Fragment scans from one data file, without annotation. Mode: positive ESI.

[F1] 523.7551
72.081 / 100
84.960 / 92
91.055 / 15
103.055 / 4
115.055 / 14
117.063 / 6
118.066 / 64
119.070 / 4
120.082 / 46
121.084 / 3
127.088 / 3
130.066 / 5
132.083 / 7
133.086 / 8
143.119 / 3
144.081 / 10
146.062 / 14
188.072 / 7

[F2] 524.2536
55.055 / 2
70.066 / 100
71.069 / 3
72.081 / 79
73.085 / 2
84.960 / 73
87.054 / 2
89.060 / 12
103.055 / 3
116.071 / 11
143.119 / 2
187.109 / 1

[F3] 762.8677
57.071 / 3
69.071 / 2
70.066 / 54
72.081 / 41
74.024 / 2
84.081 / 21
84.960 / 40
86.097 / 100
87.100 / 3
89.060 / 6
102.055 / 5
102.128 / 2
110.072 / 3
116.070 / 5
120.082 / 20
129.103 / 10
133.086 / 4
136.076 / 2

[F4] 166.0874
69.071 / 2
74.061 / 5
84.082 / 23
84.960 / 42
86.097 / 100
91.055 / 14
102.056 / 5
115.055 / 13
117.062 / 6
118.066 / 70
119.069 / 4
127.055 / 3
129.103 / 11
130.066 / 4
132.083 / 4
142.066 / 6
143.074 / 28
146.062 / 14

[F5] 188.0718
69.070 / 2
74.061 / 7
84.082 / 22
86.097 / 100
91.055 / 14
102.056 / 6
115.055 / 13
117.062 / 6
118.066 / 68
119.069 / 4
127.055 / 3
129.103 / 11
130.066 / 3
132.083 / 5
142.066 / 6
143.074 / 28
146.062 / 14
188.072 / 8

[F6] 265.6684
70.066 / 54
72.081 / 37
84.082 / 23
86.097 / 100
87.100 / 3
91.055 / 14
110.072 / 3
115.055 / 24
118.066 / 70
119.069 / 4
127.055 / 3
130.066 / 4
132.083 / 4
142.066 / 6
143.074 / 28
146.062 / 14
188.072 / 7
205.099 / 4

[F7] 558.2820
57.071 / 8
84.960 / 100
89.060 / 16
102.056 / 7
102.128 / 5
120.082 / 50
129.103 / 26
133.086 / 9
166.088 / 3

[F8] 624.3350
69.071 / 3
84.045 / 6
84.082 / 32
91.055 / 20
115.055 / 18
117.062 / 9
118.066 / 100
119.069 / 5
120.082 / 30
127.055 / 6
130.066 / 6
132.083 / 6
142.066 / 9
143.074 / 40
146.062 / 20
170.062 / 3
188.072 / 11
205.099 / 5

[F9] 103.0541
69.070 / 2
70.066 / 51
71.069 / 1
72.081 / 34
74.024 / 2
84.082 / 22
84.960 / 42
86.097 / 100
87.100 / 3
89.060 / 7
91.055 / 14
103.055 / 2

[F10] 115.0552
60.046 / 1
69.070 / 2
70.066 / 51
71.069 / 1
72.081 / 34
74.024 / 2
74.061 / 7
84.082 / 22
84.960 / 42
86.097 / 100
87.100 / 3
89.060 / 7
91.055 / 14
103.055 / 2
110.072 / 3
115.055 / 13

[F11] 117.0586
60.046 / 1
69.070 / 2
70.066 / 51
71.069 / 1
74.024 / 2
74.061 / 7
84.082 / 22
86.097 / 100
87.100 / 3
91.055 / 14
102.056 / 6
110.072 / 3
115.055 / 13
117.062 / 6

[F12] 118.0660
69.070 / 3
74.024 / 3
74.061 / 10
84.082 / 32
91.055 / 20
92.058 / 1
101.072 / 1
102.056 / 8
115.055 / 19
118.066 / 100

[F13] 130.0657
69.070 / 2
74.024 / 2
74.061 / 7
84.082 / 22
84.960 / 42
86.097 / 100
89.060 / 7
91.055 / 14
102.056 / 6
115.055 / 13
117.062 / 6
118.066 / 68
119.069 / 4
121.084 / 2
127.055 / 3
130.066 / 3

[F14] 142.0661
70.066 / 51
72.081 / 34
74.061 / 7
84.082 / 22
84.960 / 42
86.097 / 100
89.060 / 7
91.055 / 14
110.072 / 3
115.055 / 13
117.062 / 6
118.066 / 68
119.069 / 4
120.082 / 21
129.103 / 11
130.066 / 3
132.083 / 5
142.066 / 6

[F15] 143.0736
70.066 / 51
72.081 / 34
74.061 / 7
84.082 / 22
84.960 / 42
86.097 / 100
89.060 / 7
91.055 / 14
110.072 / 3
115.055 / 13
116.069 / 4
117.062 / 6
118.066 / 68
119.069 / 4
129.103 / 11
130.066 / 3
132.083 / 5
143.074 / 28

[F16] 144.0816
69.070 / 2
74.024 / 2
74.061 / 7
84.082 / 22
86.097 / 100
91.055 / 14
102.056 / 6
115.055 / 13
117.062 / 6
118.066 / 68
119.069 / 4
121.084 / 2
127.055 / 3
129.103 / 11
130.066 / 3
132.083 / 5
142.066 / 6

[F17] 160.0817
69.070 / 2
74.061 / 7
84.082 / 22
84.960 / 42
86.097 / 100
89.060 / 7
91.055 / 14
115.055 / 13
117.062 / 6
118.066 / 68
119.069 / 4
127.055 / 3
129.103 / 11
130.066 / 3
132.083 / 5
142.066 / 6
143.074 / 28
146.062 / 14

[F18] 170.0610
69.070 / 3
74.061 / 10
84.082 / 32
89.060 / 10
91.055 / 20
102.056 / 8
115.055 / 19
117.062 / 9
118.066 / 100
119.069 / 5
127.055 / 4
129.103 / 17
130.066 / 5
132.083 / 7
142.066 / 9
143.074 / 41
146.062 / 20
170.061 / 3

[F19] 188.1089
70.066 / 51
72.081 / 34
74.061 / 7
84.045 / 5
84.082 / 22
84.960 / 42
86.097 / 100
89.060 / 7
91.055 / 14
115.055 / 13
117.062 / 6
118.066 / 68
120.082 / 21
129.103 / 11
132.083 / 8
142.066 / 6
143.074 / 28
146.062 / 14

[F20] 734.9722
90.977 / 100
106.951 / 9
158.965 / 33
174.939 / 2
191.078 / 4
200.954 / 1
219.085 / 1
226.953 / 69
227.957 / 1
242.927 / 9
294.942 / 1
362.929 / 6
430.918 / 4

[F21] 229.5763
70.066 / 51
72.081 / 34
74.061 / 7
84.082 / 22
86.097 / 100
91.055 / 14
115.055 / 24
118.066 / 68
119.069 / 4
120.082 / 21
127.055 / 3
130.066 / 3
132.083 / 5
142.066 / 6
143.074 / 28
146.062 / 14
188.072 / 8
205.098 / 4

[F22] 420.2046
74.024 / 13
84.045 / 39
91.055 / 20
102.056 / 8
115.055 / 19
117.062 / 9
118.066 / 100
119.069 / 5
120.082 / 31
127.055 / 5
129.103 / 20
132.083 / 7
142.066 / 9
143.074 / 41
146.062 / 20
170.061 / 3
188.072 / 12
205.098 / 5

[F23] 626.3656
74.024 / 9
84.045 / 27
84.960 / 41
86.060 / 100
89.060 / 7
91.055 / 14
102.056 / 6
115.055 / 13
117.062 / 6
118.066 / 68
120.082 / 21
129.103 / 14
132.083 / 8
142.066 / 8
143.074 / 28
146.062 / 14
188.072 / 8
205.098 / 4

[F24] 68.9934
57.071 / 100
58.066 / 6

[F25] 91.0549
60.046 / 1
69.070 / 2
70.066 / 51
71.069 / 1
72.081 / 34
74.024 / 2
74.061 / 7
84.082 / 22
84.960 / 42
86.097 / 100
87.100 / 3
89.060 / 7
91.055 / 14

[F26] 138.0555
69.070 / 2
74.024 / 2
74.061 / 9
84.081 / 23
84.960 / 41
86.097 / 100
89.060 / 7
91.055 / 12
102.056 / 8
115.055 / 12
117.062 / 5
118.066 / 62
119.070 / 4
127.055 / 3
129.103 / 11
130.066 / 3
132.083 / 4
136.076 / 3

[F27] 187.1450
57.071 / 4
74.061 / 9
84.045 / 7
84.081 / 23
84.960 / 45
86.097 / 100
88.040 / 1
89.060 / 7
102.055 / 7
110.072 / 3
121.084 / 1
129.103 / 13
136.073 / 3
143.119 / 1
147.072 / 1
159.091 / 2
166.088 / 2

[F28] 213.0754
57.071 / 4
70.066 / 47
74.061 / 9
84.045 / 7
84.081 / 23
84.960 / 45
86.097 / 100
87.101 / 3
89.060 / 7
102.055 / 9
102.128 / 2
110.072 / 3
120.082 / 23
129.103 / 13
130.066 / 3
133.087 / 3
136.073 / 3
166.088 / 2

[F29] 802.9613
90.977 / 100
106.951 / 9
158.965 / 33
174.939 / 2
191.078 / 4
200.954 / 1
219.085 / 1
226.953 / 69
227.957 / 1
242.927 / 9
294.942 / 1
362.929 / 6
430.918 / 4

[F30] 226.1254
57.071 / 4
69.070 / 2
70.066 / 49
74.061 / 9
84.045 / 6
84.081 / 23
84.960 / 41
86.097 / 100
87.100 / 3
89.060 / 7
102.056 / 8
102.128 / 2
110.072 / 3
120.082 / 22
129.103 / 11
133.086 / 3
136.076 / 3
166.088 / 2

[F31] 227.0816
57.071 / 4
70.066 / 49
74.061 / 9
84.081 / 23
84.960 / 41
86.097 / 100
89.060 / 7
91.055 / 12
115.055 / 12
117.062 / 5
118.066 / 62
120.082 / 22
129.103 / 11
132.083 / 4
142.066 / 6
143.074 / 25
146.062 / 12
188.072 / 7

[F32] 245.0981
69.070 / 2
70.066 / 49
72.081 / 31
74.024 / 2
84.081 / 23
84.960 / 41
86.097 / 100
87.100 / 3
89.060 / 7
103.055 / 2
110.072 / 3
116.068 / 4
127.055 / 2
130.066 / 3
132.083 / 4
143.119 / 1
155.084 / 2
156.079 / 1

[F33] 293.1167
57.071 / 4
70.066 / 47
72.081 / 29
74.061 / 9
84.081 / 23
84.960 / 45
86.097 / 100
89.060 / 7
91.055 / 11
102.055 / 9
115.055 / 18
118.066 / 54
129.103 / 13
132.083 / 4
142.066 / 5
143.074 / 21
146.062 / 12
188.072 / 7

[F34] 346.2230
74.024 / 3
74.061 / 18
91.055 / 20
102.055 / 13
115.055 / 18
117.062 / 8
118.066 / 100
119.070 / 6
127.055 / 5
132.083 / 7
142.066 / 10
143.074 / 40
146.062 / 23
159.091 / 3
166.088 / 3
170.062 / 4
188.072 / 13
205.098 / 5

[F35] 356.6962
70.066 / 49
72.081 / 31
84.081 / 23
86.097 / 100
91.055 / 12
110.072 / 3
115.055 / 20
118.066 / 62
119.070 / 4
120.082 / 22
127.055 / 3
130.066 / 3
132.083 / 4
142.066 / 6
143.074 / 25
146.062 / 12
188.072 / 7
205.098 / 3

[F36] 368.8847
57.071 / 4
69.070 / 2
74.061 / 9
84.081 / 23
84.960 / 41
86.097 / 100
87.100 / 3
89.060 / 7
102.056 / 6
102.128 / 2
110.072 / 3
119.070 / 4
120.082 / 22
129.103 / 11
136.076 / 3
155.084 / 2
170.062 / 2
188.072 / 7

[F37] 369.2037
74.061 / 18
84.045 / 12
84.081 / 43
91.055 / 20
102.055 / 13
115.055 / 18
118.066 / 100
119.070 / 6
127.055 / 4
129.103 / 29
132.083 / 7
136.073 / 6
142.066 / 10
143.074 / 40
146.062 / 23
170.062 / 4
188.072 / 13
205.098 / 5

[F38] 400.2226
70.066 / 49
74.061 / 9
84.081 / 23
84.960 / 41
86.097 / 100
89.060 / 7
91.055 / 12
102.056 / 8
115.055 / 12
117.062 / 5
118.066 / 62
120.082 / 22
129.103 / 14
132.083 / 4
142.066 / 6
143.074 / 25
146.062 / 12
188.072 / 7

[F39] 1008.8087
90.977 / 100
106.951 / 10
158.965 / 33
174.939 / 2
191.078 / 2
219.085 / 1
226.953 / 68
227.957 / 1
242.927 / 9
294.942 / 1
362.929 / 5
430.918 / 4

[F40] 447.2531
56.050 / 2
74.024 / 24
84.045 / 65
84.960 / 100
88.040 / 3
89.060 / 16
97.969 / 2
102.055 / 16
110.072 / 7
119.070 / 8
121.084 / 3
129.103 / 28
136.073 / 7
147.072 / 3
159.091 / 4
166.088 / 3
188.072 / 14

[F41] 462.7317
70.066 / 49
74.061 / 9
84.081 / 23
84.960 / 41
86.097 / 100
89.060 / 7
91.055 / 12
102.056 / 8
115.055 / 20
118.066 / 62
119.070 / 4
120.082 / 22
129.103 / 11
132.083 / 4
142.066 / 6
143.074 / 25
146.062 / 12
188.072 / 7

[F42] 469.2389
57.071 / 4
70.066 / 49
72.081 / 31
74.061 / 9
84.081 / 23
84.960 / 41
86.097 / 100
89.060 / 7
91.055 / 12
115.055 / 20
118.066 / 62
120.082 / 22
129.103 / 11
132.083 / 4
142.066 / 6
143.074 / 25
146.062 / 12
188.072 / 7

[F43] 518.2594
74.024 / 17
91.055 / 20
102.056 / 13
115.055 / 19
117.062 / 8
118.066 / 100
119.070 / 6
121.083 / 3
127.055 / 5
129.103 / 23
132.083 / 6
142.066 / 10
143.074 / 40
146.062 / 20
159.091 / 3
170.062 / 4
188.072 / 12
205.098 / 6

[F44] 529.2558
57.071 / 4
69.070 / 2
70.066 / 47
74.061 / 9
84.045 / 7
84.081 / 23
84.960 / 45
86.097 / 100
87.101 / 3
89.060 / 7
102.055 / 9
110.072 / 3
119.070 / 3
120.082 / 23
129.103 / 13
136.073 / 3
188.072 / 7
205.098 / 3

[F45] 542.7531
70.066 / 47
72.081 / 29
74.061 / 9
84.081 / 23
84.960 / 45
86.097 / 100
89.060 / 7
91.055 / 11
102.055 / 9
115.055 / 18
118.066 / 54
119.070 / 3
129.103 / 13
132.083 / 4
142.066 / 5
143.074 / 21
146.062 / 12
188.072 / 7

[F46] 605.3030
56.050 / 2
74.024 / 4
74.061 / 21
84.045 / 14
84.081 / 51
84.960 / 100
88.040 / 3
97.969 / 2
102.055 / 16
115.055 / 21
120.082 / 52
121.084 / 3
129.103 / 34
143.074 / 33
147.072 / 3
159.091 / 4
166.088 / 3
188.072 / 14

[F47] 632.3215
57.071 / 4
69.070 / 2
70.066 / 47
74.061 / 9
84.045 / 7
84.081 / 23
84.960 / 45
86.097 / 100
87.101 / 3
89.060 / 7
102.055 / 9
102.128 / 2
110.072 / 3
120.082 / 23
129.103 / 13
133.087 / 3
136.073 / 3
166.088 / 2

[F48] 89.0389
57.071 / 4
69.070 / 2
70.066 / 47
71.069 / 1
72.081 / 29
74.024 / 2
74.061 / 9
84.045 / 7
84.081 / 23
84.960 / 45
86.097 / 100
87.101 / 3

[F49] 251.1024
57.071 / 4
70.066 / 49
74.061 / 10
84.045 / 9
84.081 / 24
84.960 / 49
86.097 / 100
87.100 / 3
88.040 / 2
89.060 / 8
102.056 / 10
110.072 / 3
129.103 / 14
130.066 / 2
133.087 / 4
136.070 / 4
153.057 / 2
166.088 / 2

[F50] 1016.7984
90.977 / 100
106.951 / 10
122.926 / 1
158.965 / 33
174.939 / 2
219.085 / 1
226.953 / 68
227.957 / 1
242.927 / 9
294.942 / 1
362.929 / 5
430.918 / 4

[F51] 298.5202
57.071 / 4
69.070 / 2
74.061 / 10
84.081 / 24
84.960 / 49
86.097 / 100
87.100 / 3
89.060 / 8
102.056 / 10
110.072 / 3
119.070 / 3
121.084 / 2
129.103 / 14
136.070 / 4
159.092 / 2
166.088 / 2
188.072 / 6
205.099 / 3

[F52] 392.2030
91.055 / 22
102.056 / 20
115.055 / 19
117.062 / 8
118.066 / 100
127.055 / 5
130.066 / 5
132.083 / 7
142.066 / 10
143.074 / 44
143.119 / 3
145.081 / 1
146.062 / 21
153.057 / 6
159.092 / 4
170.062 / 4
188.072 / 14

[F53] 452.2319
60.046 / 2
70.066 / 100
71.069 / 3
74.061 / 19
84.045 / 17
84.081 / 48
88.040 / 3
101.072 / 1
102.056 / 18
110.072 / 7
116.070 / 6
121.084 / 3
129.103 / 29
153.057 / 5
155.083 / 3
166.088 / 4

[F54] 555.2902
69.070 / 4
74.024 / 23
84.045 / 66
84.960 / 100
91.055 / 19
102.056 / 21
115.055 / 17
117.062 / 8
118.066 / 89
119.070 / 6
127.055 / 5
129.103 / 34
132.083 / 6
142.066 / 9
143.074 / 39
146.062 / 22
188.072 / 12
205.099 / 5

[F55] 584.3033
74.024 / 25
91.055 / 22
102.056 / 23
115.055 / 19
117.062 / 8
118.066 / 100
119.070 / 6
121.084 / 4
127.055 / 6
129.103 / 38
132.083 / 7
142.066 / 10
143.074 / 44
146.062 / 24
159.092 / 4
166.088 / 4
188.072 / 14
205.099 / 6

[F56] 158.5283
57.071 / 4
70.066 / 51
71.069 / 1
84.045 / 10
84.082 / 24
84.960 / 52
86.097 / 100
87.100 / 3
88.040 / 2
89.060 / 9
102.056 / 9
110.072 / 4
121.083 / 2
129.103 / 15
133.087 / 5
136.069 / 4
143.118 / 1
153.056 / 4

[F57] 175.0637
57.071 / 4
70.066 / 51
72.081 / 27
74.061 / 9
84.045 / 10
84.082 / 24
84.960 / 52
86.097 / 100
87.100 / 3
89.060 / 9
102.056 / 10
110.072 / 4
120.082 / 25
129.103 / 15
130.065 / 3
133.087 / 5
136.069 / 4
153.056 / 4

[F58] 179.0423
57.071 / 4
70.066 / 51
84.045 / 10
84.082 / 24
84.960 / 52
86.097 / 100
87.100 / 3
88.040 / 2
89.060 / 9
102.056 / 9
110.072 / 4
121.083 / 2
129.103 / 15
133.087 / 5
136.069 / 4
143.118 / 1
153.056 / 4
166.088 / 2

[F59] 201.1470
70.066 / 51
72.081 / 27
74.061 / 9
84.045 / 10
84.082 / 24
84.960 / 52
86.097 / 100
89.060 / 9
91.055 / 7
102.056 / 11
115.055 / 14
118.066 / 34
129.103 / 15
133.087 / 5
136.069 / 4
143.074 / 15
146.062 / 9
188.072 / 5

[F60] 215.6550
57.071 / 4
70.066 / 51
72.081 / 27
74.061 / 9
84.045 / 10
84.082 / 24
84.960 / 52
86.097 / 100
87.100 / 3
89.060 / 9
102.056 / 10
110.072 / 4
116.070 / 3
120.082 / 25
129.103 / 15
133.087 / 5
136.069 / 4
153.056 / 4

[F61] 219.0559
57.071 / 5
70.066 / 53
74.061 / 8
84.045 / 11
84.081 / 25
84.960 / 55
86.097 / 100
87.100 / 3
89.060 / 9
102.056 / 9
110.072 / 4
116.070 / 3
129.103 / 15
130.065 / 3
133.087 / 5
136.069 / 5
144.081 / 4
153.056 / 4

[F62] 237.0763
74.061 / 62
84.045 / 69
88.040 / 16
97.970 / 3
102.056 / 61
109.029 / 7
129.103 / 100
136.069 / 31
143.118 / 10
148.060 / 3
153.056 / 24
166.088 / 14
173.128 / 1

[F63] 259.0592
84.045 / 20
84.960 / 100
88.040 / 5
101.072 / 2
102.056 / 17
109.029 / 2
110.072 / 8
129.103 / 28
133.087 / 10
136.069 / 9
143.118 / 3
153.056 / 7
155.083 / 2
166.088 / 3

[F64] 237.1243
56.051 / 3
74.061 / 62
84.045 / 69
88.040 / 16
97.970 / 3
102.056 / 61
109.029 / 7
110.072 / 27
121.083 / 11
129.103 / 100
136.069 / 31
143.118 / 10
148.060 / 3
153.056 / 24
155.083 / 6
166.088 / 14
173.128 / 1
201.123 / 1

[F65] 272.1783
74.061 / 32
84.045 / 44
84.081 / 100
87.054 / 2
88.040 / 9
101.072 / 4
102.056 / 31
109.029 / 5
110.072 / 16
112.086 / 2
121.083 / 7
129.103 / 59
136.069 / 19
143.119 / 6
153.056 / 14
155.082 / 3
159.091 / 6
166.088 / 9

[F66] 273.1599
57.071 / 9
84.045 / 20
84.960 / 100
88.040 / 4
89.060 / 16
102.128 / 5
109.029 / 2
110.072 / 7
120.082 / 48
129.103 / 27
133.087 / 9
143.119 / 3
203.104 / 1

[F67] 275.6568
57.071 / 9
84.045 / 20
84.960 / 100
88.040 / 4
89.060 / 16
101.072 / 2
102.056 / 14
109.029 / 2
110.072 / 7
121.083 / 3
129.103 / 27
133.087 / 9
136.069 / 9
143.119 / 3
153.056 / 6
155.082 / 2
166.088 / 4

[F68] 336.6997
74.061 / 8
84.081 / 25
86.097 / 100
87.100 / 3
91.055 / 6
102.056 / 9
110.072 / 4
115.055 / 6
117.062 / 2
118.066 / 25
129.103 / 15
130.065 / 3
136.069 / 5
142.066 / 3
143.074 / 11
146.062 / 7
153.056 / 4
188.072 / 4

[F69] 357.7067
57.071 / 4
70.066 / 51
74.061 / 9
84.045 / 10
84.082 / 24
84.960 / 52
86.097 / 100
89.060 / 9
91.055 / 7
102.056 / 11
115.055 / 14
118.066 / 34
129.103 / 15
133.087 / 5
136.069 / 4
143.074 / 15
146.062 / 9
188.072 / 5

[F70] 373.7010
70.066 / 53
74.061 / 8
84.045 / 11
84.081 / 25
84.960 / 55
86.097 / 100
87.100 / 3
88.040 / 2
102.056 / 9
110.072 / 4
115.055 / 11
129.103 / 15
130.065 / 3
133.087 / 5
136.069 / 5
144.081 / 4
146.062 / 7
153.056 / 4

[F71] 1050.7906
90.977 / 100
106.951 / 10
158.965 / 33
174.939 / 2
219.085 / 1
226.953 / 68
227.957 / 1
242.927 / 9
294.942 / 1
362.929 / 5
430.918 / 4

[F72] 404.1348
70.066 / 51
74.061 / 9
84.045 / 10
84.082 / 24
84.960 / 52
86.097 / 100
87.100 / 3
88.040 / 2
102.056 / 9
102.129 / 2
110.072 / 4
121.083 / 2
129.103 / 15
133.087 / 5
136.069 / 4
153.056 / 4
159.092 / 2
166.088 / 2

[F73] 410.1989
70.030 / 100
71.069 / 2
74.024 / 20
84.045 / 67
88.040 / 5
102.056 / 17
109.029 / 2
110.072 / 8
120.082 / 48
121.083 / 3
129.103 / 28
155.083 / 2

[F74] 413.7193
70.066 / 53
74.061 / 8
84.045 / 11
84.081 / 25
84.960 / 55
86.097 / 100
87.100 / 3
88.040 / 2
89.060 / 9
102.056 / 9
110.072 / 4
121.083 / 2
129.103 / 15
130.065 / 3
136.069 / 5
144.081 / 4
153.056 / 4
166.088 / 2
